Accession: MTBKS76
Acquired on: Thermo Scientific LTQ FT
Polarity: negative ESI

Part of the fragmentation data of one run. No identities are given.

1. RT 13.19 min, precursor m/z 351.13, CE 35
Product m/z	relative abundance
188.98	100
190.10	11
209.04	11
281.90	8
290.76	8
291.90	16
292.92	66
293.89	8
294.83	13
306.02	20

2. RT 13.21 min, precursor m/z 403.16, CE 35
Product m/z	relative abundance
143.05	6
148.96	20
160.96	63
179.04	100
180.14	14
222.97	7
334.92	5
356.95	6
385.03	23
386.15	5

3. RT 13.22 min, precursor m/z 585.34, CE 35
Product m/z	relative abundance
235.03	11
349.19	5
367.17	100
368.28	24
409.18	26
410.17	6
516.81	7
537.72	11
538.68	7
539.87	8

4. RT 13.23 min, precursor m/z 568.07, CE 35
Product m/z	relative abundance
207.02	20
218.97	5
304.16	14
347.77	100
498.77	5
500.77	8
520.98	7
521.74	19
522.77	9

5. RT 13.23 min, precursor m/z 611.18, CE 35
Product m/z	relative abundance
403.00	26
541.94	6
542.73	4
564.12	21
564.81	100
565.97	8

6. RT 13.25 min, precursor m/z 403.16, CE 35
Product m/z	relative abundance
143.14	7
149.08	16
160.97	63
179.05	100
180.13	11
223.04	12
241.06	6
356.84	6
385.04	32
386.15	5

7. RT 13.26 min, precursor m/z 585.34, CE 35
Product m/z	relative abundance
235.11	8
349.22	6
367.10	100
368.23	18
409.15	33
537.67	8
538.94	9
539.79	8

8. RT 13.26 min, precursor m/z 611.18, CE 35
Product m/z	relative abundance
270.99	5
403.07	26
564.02	14
564.84	100
565.88	13

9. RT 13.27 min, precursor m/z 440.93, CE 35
Product m/z	relative abundance
160.95	9
218.84	100
220.06	27
220.95	72
286.77	15
288.93	15
372.80	22
394.95	10
403.13	12
405.09	15

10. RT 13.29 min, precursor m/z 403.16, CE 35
Product m/z	relative abundance
143.14	6
149.06	19
161.06	70
162.09	8
178.97	100
180.05	11
222.86	10
357.03	5
385.05	31
386.09	5

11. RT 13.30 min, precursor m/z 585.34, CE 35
Product m/z	relative abundance
235.23	9
367.17	100
368.22	15
409.01	13
410.23	6
538.02	6
539.02	12

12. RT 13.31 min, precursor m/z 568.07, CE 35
Product m/z	relative abundance
207.09	22
218.95	8
304.01	15
347.84	100
484.93	7
498.93	7
500.81	6
520.98	7
521.70	10
522.92	16

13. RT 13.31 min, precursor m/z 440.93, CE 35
Product m/z	relative abundance
160.90	9
218.91	100
219.78	18
220.85	82
286.94	9
288.98	12
372.78	25
394.79	13
403.05	15
404.22	11

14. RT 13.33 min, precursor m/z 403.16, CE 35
Product m/z	relative abundance
149.03	14
161.04	62
162.10	7
179.09	100
180.04	13
220.96	5
222.91	11
356.79	9
385.07	26
386.20	5

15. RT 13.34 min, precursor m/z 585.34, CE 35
Product m/z	relative abundance
235.13	6
349.21	5
367.11	100
368.09	18
409.18	22
410.17	8
421.18	5
538.08	7
538.92	7
539.87	6

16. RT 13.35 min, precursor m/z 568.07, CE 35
Product m/z	relative abundance
207.01	23
304.04	15
347.79	100
498.81	5
500.76	8
520.77	9
521.73	19
522.82	7

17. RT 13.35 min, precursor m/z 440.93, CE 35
Product m/z	relative abundance
160.97	12
218.84	100
219.86	11
220.87	84
286.89	12
288.85	10
373.01	23
394.69	15
403.16	14
404.21	8

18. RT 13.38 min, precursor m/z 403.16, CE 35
Product m/z	relative abundance
143.00	6
149.12	16
161.07	55
162.11	8
179.02	100
180.04	11
223.05	15
334.75	6
385.10	29
386.16	5

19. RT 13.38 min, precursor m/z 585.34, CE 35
Product m/z	relative abundance
235.19	9
349.21	5
367.16	100
368.22	16
409.08	29
421.18	4
516.80	6
537.83	11
538.78	10
539.83	5

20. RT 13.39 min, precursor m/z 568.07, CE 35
Product m/z	relative abundance
207.01	17
304.12	14
347.88	100
348.82	7
484.36	8
500.82	6
520.24	5
521.13	10
521.92	12
522.98	7

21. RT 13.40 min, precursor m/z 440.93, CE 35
Product m/z	relative abundance
163.02	9
218.80	100
219.90	20
220.93	74
286.98	15
288.96	11
372.84	19
394.98	14
403.15	19
405.26	7

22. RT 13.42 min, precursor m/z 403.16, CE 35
Product m/z	relative abundance
143.04	7
148.98	19
161.02	74
162.09	6
179.00	100
180.05	12
222.96	11
356.85	9
385.00	33
386.06	6

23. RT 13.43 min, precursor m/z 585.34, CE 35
Product m/z	relative abundance
235.08	5
349.11	7
367.18	100
368.26	16
409.14	33
410.19	8
421.35	5
500.63	6
538.79	6
539.74	9

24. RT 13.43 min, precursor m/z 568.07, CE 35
Product m/z	relative abundance
206.99	24
304.09	12
347.81	100
348.82	4
498.04	4
500.56	5
520.87	10
521.80	15
522.72	6

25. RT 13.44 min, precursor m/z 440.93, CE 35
Product m/z	relative abundance
160.93	10
162.84	13
218.84	100
219.88	18
220.96	90
286.89	9
289.05	9
356.90	11
372.77	18
403.09	18

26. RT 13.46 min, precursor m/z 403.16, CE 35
Product m/z	relative abundance
149.11	16
161.04	69
162.02	8
179.02	100
180.06	13
223.03	14
334.56	11
357.00	8
385.08	24
386.02	9

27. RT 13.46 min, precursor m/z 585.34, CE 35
Product m/z	relative abundance
235.18	10
349.21	5
367.13	100
368.21	26
409.14	27
410.18	5
421.11	6
538.04	6
538.77	11
539.72	12

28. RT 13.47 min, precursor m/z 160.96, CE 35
Product m/z	relative abundance
73.03	18
88.89	38
96.99	15
101.03	61
112.96	100
124.83	43
130.48	13
131.08	57
142.90	48
160.83	86

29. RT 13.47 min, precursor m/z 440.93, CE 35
Product m/z	relative abundance
160.96	14
162.71	10
218.87	100
220.07	19
220.88	96
286.93	11
288.85	12
356.77	9
372.78	19
403.14	18

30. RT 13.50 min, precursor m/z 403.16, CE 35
Product m/z	relative abundance
149.07	15
160.97	49
162.17	7
179.09	100
180.14	11
222.93	17
334.89	7
356.85	6
385.07	26
386.25	6

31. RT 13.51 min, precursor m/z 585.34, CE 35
Product m/z	relative abundance
235.17	9
367.14	100
368.24	23
409.21	25
410.31	7
421.18	6
516.74	7
537.89	10
538.87	5
539.98	10

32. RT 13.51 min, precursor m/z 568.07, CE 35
Product m/z	relative abundance
207.01	16
304.11	25
322.89	7
347.86	100
484.25	5
498.68	6
500.79	6
520.05	5
521.78	10
522.76	6

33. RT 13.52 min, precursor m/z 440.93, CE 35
Product m/z	relative abundance
160.94	9
162.95	11
218.88	100
219.82	10
220.82	90
286.78	14
372.81	14
394.88	13
396.69	9
403.07	10

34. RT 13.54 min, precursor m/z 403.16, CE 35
Product m/z	relative abundance
149.13	21
161.02	62
179.00	100
179.98	11
222.99	17
334.96	13
356.88	9
357.79	8
385.14	27
386.05	9

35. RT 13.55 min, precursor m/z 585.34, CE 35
Product m/z	relative abundance
234.98	9
367.15	100
368.26	22
409.20	23
410.23	6
421.15	6
517.73	5
518.73	7
538.73	16
539.74	10

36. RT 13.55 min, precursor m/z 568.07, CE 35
Product m/z	relative abundance
207.01	14
304.14	16
322.86	5
347.82	100
348.90	8
498.16	5
500.76	9
520.86	8
521.72	16
522.87	10

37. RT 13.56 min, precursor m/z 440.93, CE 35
Product m/z	relative abundance
160.96	17
218.86	100
220.11	18
220.90	95
286.83	16
288.76	15
356.84	12
372.77	18
394.84	11
395.97	15

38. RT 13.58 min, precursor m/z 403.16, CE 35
Product m/z	relative abundance
148.93	10
161.09	71
179.04	100
180.18	13
221.94	11
222.93	16
334.82	12
356.87	15
385.04	31
386.19	7

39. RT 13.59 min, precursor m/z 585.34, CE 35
Product m/z	relative abundance
235.19	10
349.15	6
367.13	100
368.21	19
409.24	24
421.20	9
516.88	6
518.89	8
538.83	10
539.96	14

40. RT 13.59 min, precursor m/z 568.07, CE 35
Product m/z	relative abundance
206.97	25
304.08	13
347.76	100
348.95	6
484.59	7
500.89	11
520.30	6
520.96	6
521.78	25
522.79	16

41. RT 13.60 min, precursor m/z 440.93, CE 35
Product m/z	relative abundance
162.96	13
218.88	100
220.04	17
220.92	85
241.13	12
286.92	13
288.90	13
372.75	23
394.84	17
403.13	13

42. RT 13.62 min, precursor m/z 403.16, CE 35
Product m/z	relative abundance
149.11	10
161.14	53
162.01	6
178.98	100
221.15	8
222.94	15
241.10	12
344.77	7
356.96	8
385.20	28

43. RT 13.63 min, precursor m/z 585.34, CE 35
Product m/z	relative abundance
235.10	8
367.14	100
368.21	17
409.25	26
410.38	4
421.16	7
516.82	6
537.85	5
538.81	13
539.69	6

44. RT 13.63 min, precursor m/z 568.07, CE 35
Product m/z	relative abundance
206.99	25
304.00	17
322.94	5
347.89	100
348.97	6
498.84	7
500.81	14
521.06	13
521.79	12
522.71	11

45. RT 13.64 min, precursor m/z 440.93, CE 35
Product m/z	relative abundance
160.91	8
218.82	100
219.95	16
220.84	72
241.09	14
286.90	11
288.88	13
356.63	8
372.82	13
396.01	8

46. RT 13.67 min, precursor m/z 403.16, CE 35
Product m/z	relative abundance
149.00	20
161.02	79
179.05	100
180.05	18
221.13	16
223.00	32
334.02	12
334.89	16
356.89	19
385.14	39

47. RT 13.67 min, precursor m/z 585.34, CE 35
Product m/z	relative abundance
215.05	5
235.17	10
349.26	8
367.12	100
368.24	17
409.23	34
410.21	6
537.73	10
538.86	10
539.77	10

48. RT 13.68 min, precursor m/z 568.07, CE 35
Product m/z	relative abundance
206.99	18
304.06	18
347.81	100
348.83	7
498.77	6
500.12	7
508.90	5
521.02	10
521.93	11
522.91	9

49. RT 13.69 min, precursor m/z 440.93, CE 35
Product m/z	relative abundance
160.90	12
218.93	99
219.86	18
220.97	100
241.06	28
286.97	12
288.97	14
372.80	17
394.92	13
421.10	9

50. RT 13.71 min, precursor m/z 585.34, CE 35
Product m/z	relative abundance
235.12	16
349.21	7
367.14	100
368.08	26
409.08	21
410.00	7
515.85	6
516.81	10
537.68	5
538.73	12

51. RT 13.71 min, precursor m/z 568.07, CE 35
Product m/z	relative abundance
207.10	27
218.97	6
303.98	18
347.84	100
498.55	8
500.95	8
520.73	11
521.78	24
522.80	9
549.57	5

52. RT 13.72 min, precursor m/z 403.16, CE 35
Product m/z	relative abundance
149.08	13
161.03	57
179.14	100
221.92	13
222.98	23
333.97	13
334.89	32
356.90	33
357.96	13
385.15	40

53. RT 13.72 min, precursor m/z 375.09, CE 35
Product m/z	relative abundance
290.91	4
305.93	4
328.98	100
329.87	9
330.76	17

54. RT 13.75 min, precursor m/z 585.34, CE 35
Product m/z	relative abundance
235.17	14
367.10	100
368.16	15
409.03	22
421.12	6
516.72	6
537.78	6
538.67	14
539.67	5

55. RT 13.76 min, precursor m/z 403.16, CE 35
Product m/z	relative abundance
149.07	18
160.97	77
179.09	100
180.15	13
221.87	19
222.93	37
334.91	18
344.88	14
356.88	38
385.18	43

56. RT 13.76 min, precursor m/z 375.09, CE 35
Product m/z	relative abundance
305.98	5
306.84	5
328.35	12
329.00	100
330.01	9
330.84	22
331.74	5

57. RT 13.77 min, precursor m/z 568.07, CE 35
Product m/z	relative abundance
207.15	25
303.98	19
347.33	12
347.95	100
500.22	13
500.92	12
520.66	10
521.33	11
521.95	12
522.94	17

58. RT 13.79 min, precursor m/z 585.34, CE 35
Product m/z	relative abundance
235.13	9
349.10	5
367.22	100
368.27	16
409.23	19
410.21	7
421.13	8
516.25	5
538.78	11
539.83	9

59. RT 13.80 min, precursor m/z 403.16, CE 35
Product m/z	relative abundance
161.04	59
179.11	100
220.85	33
221.95	21
223.04	50
334.75	18
356.91	36
358.86	16
359.98	21
385.20	36

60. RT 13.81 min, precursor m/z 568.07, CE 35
Product m/z	relative abundance
207.07	18
304.13	12
324.89	4
347.84	100
348.90	5
498.79	7
500.84	11
520.52	10
521.63	12
522.75	7
